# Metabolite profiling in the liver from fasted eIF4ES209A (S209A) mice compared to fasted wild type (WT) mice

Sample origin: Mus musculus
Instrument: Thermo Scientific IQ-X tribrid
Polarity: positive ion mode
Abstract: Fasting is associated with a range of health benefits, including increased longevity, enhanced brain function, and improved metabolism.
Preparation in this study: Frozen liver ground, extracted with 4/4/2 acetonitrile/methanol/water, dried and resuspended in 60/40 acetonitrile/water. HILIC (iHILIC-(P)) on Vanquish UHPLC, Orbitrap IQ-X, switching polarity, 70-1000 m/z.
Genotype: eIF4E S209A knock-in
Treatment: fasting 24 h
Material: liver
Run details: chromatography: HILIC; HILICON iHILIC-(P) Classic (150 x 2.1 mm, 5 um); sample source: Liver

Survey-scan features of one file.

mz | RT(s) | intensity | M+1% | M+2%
769.557 | 133 | 7.6e4 | - | -
294.145 | 133 | 5.5e4 | - | -
127.087 | 133 | 5.0e4 | - | -
348.071 | 133 | 4.4e4 | - | -
137.065 | 133 | 4.0e4 | - | -
137.071 | 133 | 3.8e4 | - | -
122.081 | 135 | 3.1e5 | - | -
212.083 | 135 | 5.6e4 | - | -
125.071 | 136 | 3.0e5 | - | -
286.202 | 136 | 2.3e5 | 14 | -
120.048 | 136 | 1.7e5 | - | -
202.180 | 136 | 1.3e5 | - | -
118.086 | 136 | 1.3e5 | - | -
102.037 | 136 | 1.2e5 | - | -
193.002 | 136 | 6.7e4 | - | -
212.107 | 136 | 6.1e4 | - | -
418.223 | 136 | 4.5e4 | - | -
130.159 | 136 | 3.0e4 | - | -
613.283 | 138 | 3.7e5 | 33 | 10
546.327 | 138 | 6.0e4 | - | -
212.105 | 138 | 4.9e4 | - | -
446.312 | 138 | 4.0e4 | - | -
181.097 | 138 | 3.6e4 | - | -
208.097 | 138 | 3.5e4 | - | -
126.055 | 138 | 3.4e4 | - | -
89.071 | 138 | 2.9e4 | - | -
102.055 | 141 | 3.7e5 | - | -
332.186 | 141 | 3.9e4 | - | -
127.073 | 141 | 3.3e4 | - | -
147.984 | 141 | 3.1e4 | - | -
105.954 | 144 | 4.8e4 | - | -
102.091 | 144 | 3.8e4 | - | -
184.108 | 144 | 3.6e4 | - | -
221.113 | 144 | 3.1e4 | - | -
123.067 | 146 | 1.4e5 | - | -
274.201 | 146 | 1.2e5 | - | -
123.047 | 146 | 1.1e5 | - | -
123.076 | 146 | 8.0e4 | - | -
109.076 | 146 | 6.4e4 | - | -
110.060 | 146 | 5.2e4 | - | -
214.253 | 146 | 4.3e4 | - | -
124.039 | 146 | 4.3e4 | - | -
604.326 | 147 | 4.4e5 | 26 | -
123.063 | 147 | 4.1e5 | - | -
186.129 | 147 | 6.2e4 | - | -
106.029 | 147 | 5.6e4 | - | -
796.525 | 147 | 5.3e4 | - | -
119.061 | 147 | 5.2e4 | - | -
98.071 | 147 | 4.7e4 | - | -
173.092 | 147 | 3.7e4 | - | -
328.212 | 147 | 3.5e4 | - | -
80.049 | 149 | 4.3e5 | - | -
96.044 | 149 | 2.0e5 | - | -
79.042 | 149 | 1.5e5 | - | -
304.158 | 149 | 1.2e5 | - | -
122.697 | 149 | 1.1e5 | 31 | -
78.034 | 149 | 5.9e4 | - | -
158.154 | 149 | 5.7e4 | - | -
186.222 | 149 | 4.2e4 | - | -
336.193 | 149 | 3.9e4 | - | -
208.108 | 149 | 3.7e4 | - | -
274.023 | 149 | 3.5e4 | - | -
163.062 | 149 | 3.4e4 | - | -
123.070 | 150 | 1.2e5 | - | -
509.185 | 150 | 1.0e5 | - | -
97.040 | 150 | 8.6e4 | - | -
123.038 | 150 | 8.3e4 | - | -
123.415 | 150 | 8.0e4 | - | -
249.116 | 150 | 7.4e4 | - | -
828.552 | 150 | 7.3e4 | - | -
210.074 | 150 | 5.7e4 | - | -
445.166 | 150 | 3.1e4 | - | -
84.044 | 152 | 1.0e5 | - | -
123.040 | 152 | 5.7e4 | - | -
188.128 | 152 | 4.6e4 | - | -
179.064 | 152 | 4.3e4 | - | -
754.538 | 152 | 3.7e4 | - | -
86.060 | 153 | 2.8e5 | - | -
72.081 | 153 | 8.6e4 | - | -
225.091 | 153 | 8.1e4 | - | -
136.039 | 153 | 5.7e4 | - | -
762.591 | 153 | 3.9e4 | - | -
327.141 | 153 | 3.9e4 | - | -
154.050 | 155 | 3.8e5 | - | -
282.120 | 155 | 3.6e5 | 11 | -
154.086 | 155 | 3.6e5 | - | -
250.051 | 155 | 3.2e5 | - | -
305.161 | 155 | 2.6e5 | 12 | -
204.123 | 155 | 9.0e4 | - | -
235.081 | 155 | 5.7e4 | - | -
176.074 | 155 | 5.5e4 | - | -
148.097 | 155 | 5.4e4 | - | -
177.066 | 155 | 4.8e4 | - | -
100.022 | 156 | 6.6e4 | - | -
183.077 | 156 | 4.6e4 | - | -
206.048 | 158 | 2.4e5 | - | -
150.055 | 160 | 3.9e5 | 9 | 14
402.286 | 160 | 8.4e4 | - | -
294.145 | 160 | 8.2e4 | - | -
127.087 | 160 | 7.0e4 | - | -
201.124 | 160 | 6.1e4 | - | -
186.113 | 160 | 4.5e4 | - | -
192.069 | 160 | 3.8e4 | - | -
209.154 | 160 | 3.0e4 | - | -
271.075 | 161 | 2.6e5 | 12 | -
221.096 | 161 | 1.1e5 | - | -
322.107 | 161 | 8.0e4 | - | -
154.098 | 161 | 7.1e4 | - | -
302.233 | 161 | 6.8e4 | - | -
224.059 | 161 | 3.9e4 | - | -
122.027 | 161 | 3.6e4 | - | -
244.264 | 161 | 3.2e4 | - | -
236.095 | 163 | 2.1e5 | - | -
132.048 | 163 | 1.8e5 | - | -
231.142 | 163 | 1.7e5 | - | -
235.119 | 163 | 1.0e5 | - | -
247.111 | 163 | 9.3e4 | - | -
320.128 | 163 | 7.4e4 | - | -
130.050 | 163 | 6.3e4 | - | -
577.282 | 163 | 6.1e4 | 36 | -
182.093 | 163 | 5.6e4 | - | -
400.270 | 163 | 5.6e4 | - | -
263.103 | 163 | 5.6e4 | - | -
228.080 | 163 | 4.7e4 | - | -
160.043 | 163 | 3.8e4 | - | -
570.283 | 163 | 3.6e4 | - | -
97.076 | 163 | 3.6e4 | - | -
246.098 | 163 | 3.2e4 | - | -
316.212 | 164 | 2.5e5 | 21 | -
357.214 | 164 | 1.1e5 | 21 | -
209.102 | 164 | 9.5e4 | - | -
302.150 | 164 | 8.2e4 | - | -
213.123 | 164 | 8.0e4 | - | -
232.129 | 164 | 7.2e4 | - | -
126.091 | 164 | 5.6e4 | - | -
219.124 | 164 | 5.3e4 | - | -
259.129 | 164 | 3.5e4 | - | -
246.152 | 164 | 3.2e4 | - | -
144.102 | 164 | 3.0e4 | - | -
252.109 | 166 | 6.9e4 | - | -
185.092 | 166 | 6.6e4 | - | -
330.228 | 166 | 5.7e4 | - | -
274.140 | 167 | 1.7e5 | 11 | -
217.118 | 167 | 1.1e5 | - | -
218.114 | 167 | 4.9e4 | - | -
128.082 | 167 | 4.7e4 | - | -
418.223 | 167 | 3.4e4 | - | -
250.078 | 169 | 3.0e5 | - | -
250.082 | 169 | 2.5e5 | - | -
102.037 | 169 | 1.1e5 | - | -
210.043 | 169 | 8.4e4 | - | -
443.171 | 169 | 6.3e4 | - | -
193.108 | 169 | 4.3e4 | - | -
353.042 | 169 | 4.3e4 | - | -
203.103 | 169 | 4.2e4 | - | -
131.016 | 169 | 3.5e4 | - | -
282.143 | 169 | 3.5e4 | - | -
232.118 | 170 | 4.0e5 | 11 | -
88.039 | 170 | 3.9e5 | - | -
98.071 | 170 | 2.5e5 | - | -
226.144 | 170 | 1.5e5 | 15 | -
103.087 | 170 | 8.1e4 | - | -
212.107 | 170 | 7.8e4 | - | -
223.108 | 170 | 7.4e4 | - | -
311.160 | 170 | 7.1e4 | - | -
254.100 | 170 | 6.9e4 | - | -
220.133 | 170 | 6.3e4 | - | -
438.358 | 170 | 6.1e4 | - | -
533.326 | 170 | 5.5e4 | - | -
97.029 | 170 | 3.7e4 | - | -
280.129 | 170 | 3.0e4 | - | -
613.283 | 172 | 3.6e5 | 33 | 12
269.161 | 172 | 2.0e5 | - | -
158.081 | 172 | 1.1e5 | - | -
297.145 | 172 | 4.6e4 | - | -
498.289 | 172 | 4.6e4 | - | -
246.080 | 172 | 3.9e4 | - | -
140.071 | 172 | 3.6e4 | - | -
298.129 | 172 | 3.4e4 | - | -
233.096 | 172 | 3.3e4 | - | -
312.015 | 172 | 3.2e4 | - | -
250.065 | 172 | 3.1e4 | - | -
149.082 | 174 | 2.4e5 | - | -
74.060 | 174 | 1.0e5 | - | -
151.062 | 174 | 6.8e4 | - | -
121.051 | 174 | 4.2e4 | - | -
214.144 | 174 | 3.5e4 | - | -
250.155 | 175 | 7.4e4 | - | -
272.161 | 175 | 4.5e4 | - | -
162.058 | 177 | 8.1e4 | - | -
276.134 | 177 | 3.4e4 | - | -
132.066 | 178 | 4.6e5 | - | -
306.112 | 178 | 2.4e5 | 12 | -
133.061 | 178 | 1.9e5 | - | -
182.048 | 178 | 1.3e5 | - | -
286.140 | 178 | 1.1e5 | - | -
197.059 | 178 | 1.0e5 | - | -
226.082 | 178 | 6.3e4 | - | -
328.094 | 178 | 5.8e4 | - | -
258.170 | 178 | 5.4e4 | - | -
